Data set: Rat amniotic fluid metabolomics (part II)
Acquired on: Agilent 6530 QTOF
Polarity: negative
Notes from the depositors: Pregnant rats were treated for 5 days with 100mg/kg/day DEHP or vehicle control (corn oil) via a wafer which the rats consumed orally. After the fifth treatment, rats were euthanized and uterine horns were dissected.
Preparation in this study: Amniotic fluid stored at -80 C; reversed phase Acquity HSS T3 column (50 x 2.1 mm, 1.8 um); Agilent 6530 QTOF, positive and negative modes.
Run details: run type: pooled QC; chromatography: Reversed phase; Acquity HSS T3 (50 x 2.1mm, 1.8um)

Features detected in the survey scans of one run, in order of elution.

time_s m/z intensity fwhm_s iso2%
1015 232.916 2.0e3 92 -
1017 239.128 5.3e3 5 -
1017 327.099 3.0e3 5 -
1018 431.228 1.6e3 6 -
1019 353.232 2.4e3 8 -
1019 201.149 1.6e3 24 -
1021 351.218 6.7e3 7 -
1024 190.928 1.9e3 142 -
1025 241.144 3.2e3 5 -
1025 367.160 5.5e3 23 -
1028 232.914 1.5e3 3 -
1030 347.188 1.7e3 6 -
1031 351.218 7.7e3 5 -
1031 347.185 1.6e3 7 -
1031 257.819 1.5e3 10 -
1032 253.144 1.9e3 6 -
1032 255.088 2.4e3 5 -
1034 353.232 2.6e3 8 -
1035 265.850 1.6e3 4 -
1036 505.150 1.7e3 12 -
1036 372.177 2.1e3 17 -
1037 427.134 3.6e3 21 -
1037 437.162 1.1e4 20 -
1038 499.134 2.4e3 18 -
1039 377.159 2.0e3 5 -
1040 134.865 1.6e3 18 -
1040 622.323 1.5e3 6 -
1042 187.134 1.1e4 7 -
1042 427.212 1.5e3 12 -
1043 227.129 3.3e3 5 -
1045 293.175 5.2e3 5 6
1047 455.166 1.9e3 16 -
1047 613.358 1.8e3 4 -
1048 134.891 1.7e3 18 -
1049 465.195 5.8e3 14 -
1050 515.286 2.6e3 5 -
1051 471.241 1.5e3 20 -
1051 466.196 1.5e3 11 -
1052 351.217 6.4e3 5 -
1052 541.338 1.5e3 5 -
1053 367.200 1.9e3 5 -
1053 365.209 4.3e3 5 -
1053 417.213 3.9e3 6 32
1053 201.149 3.6e3 7 -
1053 387.193 2.2e3 5 47
1054 459.193 1.8e3 5 -
1055 227.129 8.2e3 5 -
1055 333.207 2.0e3 4 -
1055 467.262 1.9e3 4 -
1056 279.124 4.8e3 5 -
1057 349.202 2.1e3 8 -
1057 375.218 1.8e3 7 -
1059 456.201 7.6e3 5 6
1061 134.865 1.7e3 3 -
1061 134.891 1.6e3 3 -
1062 265.144 3.8e3 5 -
1062 243.160 2.6e3 6 -
1063 465.246 9.6e3 5 -
1063 469.227 2.1e3 18 -
1063 387.193 1.7e3 7 -
1063 365.210 4.4e3 5 -
1063 459.194 1.7e3 5 -
1064 309.205 2.9e3 3 -
1064 265.850 1.7e3 12 -
1065 367.210 3.0e3 4 -
1066 255.160 2.1e3 7 -
1066 497.275 2.1e3 5 -
1066 134.865 1.9e3 12 -
1067 578.265 1.7e3 5 -
1068 516.294 4.3e3 5 -
1070 464.302 4.7e3 5 -
1070 257.819 1.5e3 57 -
1071 606.329 2.8e3 6 -
1071 302.663 2.1e3 4 -
1072 134.892 1.9e3 8 -
1072 152.979 1.5e3 47 -
1072 495.261 1.4e3 5 -
1073 369.224 5.1e3 4 -
1073 542.340 3.5e3 4 -
1073 253.145 3.3e3 4 -
1074 541.339 1.1e4 4 11
1074 531.309 5.5e3 5 41
1074 463.179 1.5e3 18 -
1076 371.190 5.4e3 19 -
1076 513.273 1.5e3 6 -
1077 313.119 4.1e3 5 -
1078 353.232 2.4e3 6 -
1079 243.160 2.2e3 6 -
1079 399.220 7.6e3 17 -
1079 525.342 1.8e3 4 -
1080 134.865 1.9e3 20 -
1082 309.205 2.8e3 5 -
1083 367.208 1.8e3 4 -
1084 397.216 4.0e3 4 -
1084 365.209 2.9e3 5 -
1085 455.228 6.0e3 5 -
1086 533.236 1.5e3 6 -
1086 367.213 1.5e3 5 -
1087 385.237 5.1e3 5 -
1089 213.150 8.0e3 5 -
